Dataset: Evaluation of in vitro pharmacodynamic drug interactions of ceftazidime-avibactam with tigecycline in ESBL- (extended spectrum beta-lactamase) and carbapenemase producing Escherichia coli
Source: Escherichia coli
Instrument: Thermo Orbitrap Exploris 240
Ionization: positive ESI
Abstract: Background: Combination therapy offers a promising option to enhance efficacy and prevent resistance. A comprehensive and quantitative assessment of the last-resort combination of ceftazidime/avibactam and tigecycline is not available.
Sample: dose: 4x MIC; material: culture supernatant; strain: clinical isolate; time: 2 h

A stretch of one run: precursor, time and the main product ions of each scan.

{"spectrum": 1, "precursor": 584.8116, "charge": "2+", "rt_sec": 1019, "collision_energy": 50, "mz": [228.4092,584.8180,860.6398,367.9128,125.1105,216.5427,296.7355,362.3057], "rel": [100,23,13,11,11,11,10,10]}

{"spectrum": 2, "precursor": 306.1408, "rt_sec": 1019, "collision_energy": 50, "mz": [178.0586,152.0671,280.1613,180.0618,235.1406,169.0952,262.1503,123.0406,151.0841,150.0512,133.0375,50.9212], "rel": [100,45,29,22,17,16,11,10,8,6,6,5]}

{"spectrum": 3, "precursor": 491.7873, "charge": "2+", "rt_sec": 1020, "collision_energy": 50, "mz": [228.4176,110.0714,157.5035,361.9496,234.9325], "rel": [100,19,11,10,9]}

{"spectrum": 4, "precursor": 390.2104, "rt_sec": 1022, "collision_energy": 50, "mz": [70.0651,72.9423,117.9413,218.0492,102.0700], "rel": [100,37,37,36,34]}

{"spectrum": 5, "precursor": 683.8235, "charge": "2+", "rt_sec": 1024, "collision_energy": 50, "mz": [228.4087,485.7477,573.2858], "rel": [100,46,33]}

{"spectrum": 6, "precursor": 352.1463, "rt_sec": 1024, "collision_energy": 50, "mz": [228.4175,70.0650,53.0925,55.9586], "rel": [100,7,6,5]}

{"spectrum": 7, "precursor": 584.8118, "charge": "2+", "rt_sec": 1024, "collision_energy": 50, "mz": [228.4264,584.8087,972.5745,328.0546,797.5392,431.3133], "rel": [100,30,19,18,18,17]}

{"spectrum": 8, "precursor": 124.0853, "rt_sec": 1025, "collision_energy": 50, "mz": [124.0866,61.0042,56.0497], "rel": [100,36,34]}

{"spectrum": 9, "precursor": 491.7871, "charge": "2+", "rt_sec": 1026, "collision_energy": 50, "mz": [110.0713,411.7643,228.4277,369.2223,461.8904,103.9517,355.2258,328.0485], "rel": [100,55,50,46,22,20,20,20]}

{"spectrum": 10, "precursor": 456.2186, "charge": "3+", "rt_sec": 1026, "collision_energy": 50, "mz": [228.4068,228.4515,1072.3617,1209.0223,144.0199,211.9398,228.3860], "rel": [100,41,37,36,32,31,30]}

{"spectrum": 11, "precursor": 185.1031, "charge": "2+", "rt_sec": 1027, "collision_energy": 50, "mz": [228.4051,86.0960,228.4361,72.0808,117.2446,260.6339,283.0278,238.2036,94.7643,76.9728], "rel": [100,37,36,30,21,20,20,20,20,20]}

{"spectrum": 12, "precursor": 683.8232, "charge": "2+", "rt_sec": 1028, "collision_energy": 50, "mz": [228.4127,230.5210,559.4421,584.5248,301.5690,182.5120,451.5923,169.6451], "rel": [100,61,57,53,53,52,49,47]}
